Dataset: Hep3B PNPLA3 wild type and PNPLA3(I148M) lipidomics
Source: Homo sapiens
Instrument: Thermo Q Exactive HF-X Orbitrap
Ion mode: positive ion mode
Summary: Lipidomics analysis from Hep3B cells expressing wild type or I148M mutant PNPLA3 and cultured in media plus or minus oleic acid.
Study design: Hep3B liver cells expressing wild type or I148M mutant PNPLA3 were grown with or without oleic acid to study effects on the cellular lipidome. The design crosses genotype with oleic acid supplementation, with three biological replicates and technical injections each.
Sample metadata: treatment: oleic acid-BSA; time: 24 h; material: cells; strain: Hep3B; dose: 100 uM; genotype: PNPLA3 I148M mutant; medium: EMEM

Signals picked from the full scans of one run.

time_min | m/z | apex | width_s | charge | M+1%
20.82 | 914.817 | 8.3e6 | 4 | 1 | 57
20.82 | 1697.553 | 5.4e6 | 3 | 1 | 133
20.82 | 992.865 | 5.1e6 | 6 | 1 | 68
20.82 | 902.921 | 4.6e6 | 3 | - | -
20.82 | 580.535 | 4.6e6 | 9 | - | -
20.82 | 601.518 | 4.5e6 | 5 | 1 | 42
20.82 | 932.835 | 3.7e6 | 5 | - | -
20.82 | 1741.528 | 3.1e6 | 9 | - | -
20.82 | 570.457 | 1.8e6 | 17 | - | -
20.85 | 1749.584 | 8.4e6 | 5 | 1 | 105
20.85 | 1723.569 | 6.0e6 | 7 | 1 | 108
20.85 | 959.850 | 2.4e6 | 6 | - | -
20.85 | 923.745 | 2.2e6 | 5 | 1 | 73
20.87 | 926.816 | 7.8e6 | 5 | - | -
20.87 | 1775.599 | 5.6e6 | 10 | 1 | 148
20.87 | 1839.630 | 5.2e6 | 7 | 1 | 83
20.87 | 897.731 | 3.4e6 | 8 | - | -
20.87 | 669.626 | 1.0e6 | 13 | - | -
20.88 | 985.818 | 7.7e6 | 4 | 1 | 71
20.88 | 665.654 | 4.1e6 | 23 | - | -
20.88 | 1865.648 | 2.8e6 | 5 | 1 | 135
20.88 | 1001.793 | 2.6e6 | 4 | 1 | 82
20.88 | 729.658 | 2.1e6 | 16 | - | -
20.88 | 975.774 | 1.3e6 | 14 | - | -
20.88 | 703.655 | 1.1e6 | 15 | - | -
20.90 | 933.787 | 6.7e6 | 7 | 1 | 73
20.90 | 1891.662 | 3.6e6 | 3 | 1 | 108
20.90 | 681.581 | 3.5e6 | 4 | 1 | 48
20.90 | 1036.889 | 2.7e6 | 4 | - | -
20.90 | 655.566 | 2.4e6 | 7 | - | -
20.90 | 658.595 | 2.1e6 | 16 | - | -
20.90 | 937.821 | 1.8e6 | 5 | - | -
20.90 | 963.835 | 1.8e6 | 5 | - | -
20.90 | 1917.676 | 1.5e6 | 4 | 1 | 148
20.90 | 717.615 | 1.2e6 | 5 | - | -
20.91 | 1827.630 | 7.6e6 | 6 | 1 | 134
20.91 | 1854.650 | 6.8e6 | 10 | 1 | 69
20.91 | 1815.625 | 6.5e6 | 11 | 1 | 105
20.91 | 862.785 | 5.8e6 | 5 | 1 | 66
20.91 | 959.801 | 5.4e6 | 7 | 1 | 61
20.91 | 690.618 | 5.1e6 | 5 | 1 | 58
20.91 | 972.856 | 4.7e6 | 5 | 1 | 66
20.91 | 1879.663 | 4.2e6 | 4 | 1 | 116
20.91 | 937.762 | 2.8e6 | 5 | - | -
20.91 | 917.942 | 2.3e6 | 4 | - | -
20.91 | 627.534 | 2.1e6 | 7 | - | -
20.91 | 526.431 | 2.1e6 | 21 | - | -
20.91 | 949.759 | 1.8e6 | 7 | - | -
20.91 | 924.999 | 1.7e6 | 5 | - | -
20.91 | 963.905 | 1.7e6 | 15 | - | -
20.91 | 1590.420 | 1.5e6 | 6 | - | -
20.93 | 1801.615 | 6.9e6 | 7 | 1 | 126
20.93 | 589.519 | 2.7e6 | 9 | - | -
20.93 | 632.568 | 1.4e6 | 8 | - | -
20.93 | 384.325 | 1.1e6 | 13 | - | -
20.96 | 914.816 | 7.3e6 | 5 | 1 | 73
20.96 | 911.745 | 6.1e6 | 5 | 1 | 69
20.96 | 1769.558 | 4.3e6 | 4 | 1 | 67
20.96 | 891.716 | 4.0e6 | 5 | - | -
20.96 | 438.378 | 2.0e6 | 7 | - | -
20.96 | 222.700 | 1.8e6 | 5 | - | -
20.96 | 874.787 | 1.6e6 | 13 | - | -
20.96 | 222.706 | 1.4e6 | 4 | - | -
20.96 | 231.093 | 8.0e5 | 9 | - | -
20.97 | 883.097 | 2.8e6 | 5 | - | -
20.97 | 898.638 | 2.6e6 | 5 | - | -
20.97 | 1742.535 | 2.5e6 | 5 | 1 | 138
20.97 | 884.089 | 2.1e6 | 5 | - | -
20.97 | 899.653 | 1.7e6 | 5 | - | -
20.97 | 590.522 | 1.6e6 | 5 | - | -
20.97 | 1589.417 | 1.4e6 | 5 | - | -
20.97 | 468.389 | 1.1e6 | 7 | - | -
20.99 | 663.453 | 2.5e6 | 20 | - | -
20.99 | 1564.406 | 2.2e6 | 8 | 1 | 63
20.99 | 872.281 | 2.1e6 | 5 | - | -
20.99 | 683.657 | 1.7e6 | 17 | - | -
20.99 | 873.297 | 1.7e6 | 4 | - | -
20.99 | 600.467 | 1.6e6 | 14 | - | -
20.99 | 858.408 | 1.5e6 | 5 | - | -
20.99 | 556.442 | 1.4e6 | 6 | - | -
20.99 | 216.447 | 1.1e6 | 4 | - | -
20.99 | 216.453 | 9.8e5 | 4 | - | -
20.99 | 761.587 | 6.9e5 | 6 | - | -
21.00 | 885.730 | 5.4e6 | 5 | 1 | 45
21.00 | 1853.645 | 5.4e6 | 10 | - | -
21.00 | 716.633 | 4.0e6 | 9 | 1 | 51
21.00 | 563.503 | 3.5e6 | 8 | 1 | 48
21.00 | 718.644 | 2.8e6 | 16 | - | -
21.00 | 1717.528 | 2.0e6 | 4 | - | -
21.00 | 216.196 | 1.3e6 | 5 | - | -
21.00 | 628.499 | 1.0e6 | 6 | - | -
21.02 | 1685.554 | 5.5e6 | 4 | 1 | 104
21.02 | 707.600 | 2.5e6 | 6 | 1 | 29
21.02 | 700.606 | 1.8e6 | 11 | - | -
21.02 | 537.487 | 9.8e5 | 9 | - | -
21.02 | 452.394 | 8.5e5 | 6 | - | -
21.03 | 843.740 | 8.2e6 | 5 | 1 | 67
21.03 | 1011.833 | 6.9e6 | 5 | 1 | 75
21.03 | 1062.904 | 2.8e6 | 5 | 1 | 79
21.03 | 579.534 | 2.7e6 | 6 | 1 | 55
21.03 | 859.715 | 2.4e6 | 4 | - | -
21.03 | 1027.807 | 2.3e6 | 5 | 1 | 69
21.03 | 895.816 | 2.0e6 | 5 | - | -
21.03 | 760.583 | 1.4e6 | 12 | - | -
21.03 | 663.640 | 1.0e6 | 11 | - | -
21.03 | 746.562 | 9.5e5 | 6 | - | -
21.03 | 971.943 | 9.4e5 | 4 | - | -
21.03 | 989.905 | 9.2e5 | 4 | - | -
21.03 | 1048.921 | 7.5e5 | 4 | - | -
21.05 | 933.788 | 4.8e6 | 5 | - | -
21.05 | 723.601 | 4.1e6 | 17 | 1 | 56
21.05 | 759.672 | 1.7e6 | 14 | - | -
21.05 | 963.837 | 1.4e6 | 5 | - | -
21.05 | 630.618 | 1.3e6 | 4 | - | -
21.05 | 1944.698 | 1.2e6 | 5 | - | -
21.05 | 352.246 | 9.2e5 | 5 | - | -
21.06 | 1001.792 | 4.2e6 | 4 | 1 | 68
21.06 | 1036.889 | 3.8e6 | 5 | 1 | 83
21.06 | 274.274 | 2.3e6 | 59 | - | -
21.06 | 666.657 | 1.9e6 | 19 | - | -
21.06 | 725.687 | 1.6e6 | 14 | - | -
21.06 | 1051.913 | 1.2e6 | 5 | - | -
21.06 | 911.799 | 1.2e6 | 4 | - | -
21.06 | 644.493 | 7.9e5 | 7 | - | -
21.08 | 994.877 | 3.6e6 | 3 | 1 | 83
21.08 | 419.315 | 1.9e6 | 15 | - | -
21.08 | 338.341 | 1.2e6 | 10 | - | -
21.09 | 951.776 | 7.9e6 | 4 | 1 | 67
21.09 | 1893.677 | 4.3e6 | 4 | 1 | 137
21.09 | 967.878 | 2.0e6 | 11 | - | -
21.11 | 972.891 | 7.4e6 | 4 | 1 | 56
21.11 | 1867.662 | 5.7e6 | 4 | 1 | 99
21.11 | 971.877 | 4.7e6 | 7 | - | -
21.12 | 204.959 | 7.8e6 | 4 | - | -
21.12 | 204.847 | 6.1e6 | 4 | - | -
21.12 | 205.070 | 5.2e6 | 4 | - | -
21.12 | 204.965 | 4.5e6 | 4 | - | -
21.12 | 932.744 | 4.2e6 | 4 | - | -
21.12 | 232.714 | 3.9e6 | 6 | - | -
21.12 | 232.707 | 3.9e6 | 6 | - | -
21.12 | 204.853 | 3.6e6 | 4 | - | -
21.12 | 205.076 | 3.0e6 | 4 | - | -
21.12 | 232.958 | 2.5e6 | 5 | - | -
21.12 | 232.965 | 2.4e6 | 5 | - | -
21.12 | 232.836 | 1.8e6 | 4 | - | -
21.12 | 482.405 | 1.6e6 | 21 | - | -
21.13 | 922.597 | 7.4e6 | 5 | - | -
21.13 | 939.210 | 7.1e6 | 6 | - | -
21.13 | 940.226 | 4.8e6 | 5 | - | -
21.13 | 923.588 | 4.5e6 | 6 | - | -
21.15 | 202.068 | 6.7e6 | 5 | - | -
21.15 | 214.364 | 5.7e6 | 14 | - | -
21.15 | 201.957 | 5.5e6 | 4 | - | -
21.15 | 202.180 | 4.3e6 | 4 | - | -
21.15 | 202.074 | 4.2e6 | 4 | - | -
21.16 | 896.921 | 6.5e6 | 5 | - | -
21.16 | 913.865 | 4.1e6 | 5 | - | -
21.16 | 1823.610 | 3.5e6 | 6 | 1 | 90
21.16 | 226.461 | 2.1e6 | 5 | - | -
21.18 | 960.857 | 7.8e6 | 8 | 1 | 76
21.18 | 912.847 | 6.3e6 | 5 | - | -
21.18 | 897.911 | 4.0e6 | 5 | - | -
21.18 | 226.203 | 3.7e6 | 6 | - | -
21.18 | 226.210 | 3.6e6 | 6 | - | -
21.18 | 887.807 | 3.0e6 | 4 | - | -
21.18 | 226.454 | 2.4e6 | 6 | - | -
21.18 | 947.878 | 2.4e6 | 5 | - | -
21.20 | 1797.591 | 4.7e6 | 5 | 1 | 65
21.20 | 925.762 | 3.8e6 | 5 | 1 | 59
21.20 | 302.789 | 1.8e6 | 5 | - | -
21.21 | 1770.572 | 4.2e6 | 4 | 1 | 112
21.21 | 878.339 | 2.8e6 | 4 | - | -
21.21 | 219.951 | 2.0e6 | 4 | - | -
21.23 | 934.843 | 7.7e6 | 5 | 1 | 68
21.23 | 871.246 | 6.0e6 | 5 | - | -
21.23 | 886.487 | 5.5e6 | 4 | - | -
21.23 | 640.602 | 3.4e6 | 7 | 1 | 51
21.23 | 219.700 | 2.8e6 | 4 | - | -
21.23 | 872.236 | 2.8e6 | 4 | - | -
21.23 | 219.706 | 2.6e6 | 4 | - | -
21.23 | 1527.399 | 2.3e6 | 8 | - | -
21.23 | 1529.408 | 1.9e6 | 8 | - | -
21.23 | 219.957 | 1.9e6 | 4 | - | -
21.24 | 899.744 | 5.0e6 | 6 | 1 | 51
21.24 | 1745.557 | 4.9e6 | 4 | - | -
21.25 | 1719.543 | 4.0e6 | 4 | - | -
21.25 | 1475.368 | 3.9e6 | 4 | 1 | 98
21.25 | 1718.547 | 2.3e6 | 4 | - | -
21.25 | 614.483 | 1.9e6 | 51 | - | -
21.25 | 213.202 | 1.5e6 | 4 | - | -
21.27 | 1289.187 | 7.9e6 | 7 | 1 | 88
21.27 | 908.824 | 7.4e6 | 4 | 1 | 60
21.27 | 1501.384 | 6.8e6 | 6 | 1 | 90
21.27 | 1528.406 | 2.9e6 | 8 | - | -
21.27 | 213.196 | 1.7e6 | 4 | - | -
21.27 | 1292.196 | 1.5e6 | 6 | - | -
21.27 | 213.452 | 1.2e6 | 4 | - | -
21.28 | 873.729 | 6.3e6 | 4 | 1 | 61
21.28 | 981.865 | 3.1e6 | 6 | - | -
21.28 | 657.593 | 2.9e6 | 32 | - | -
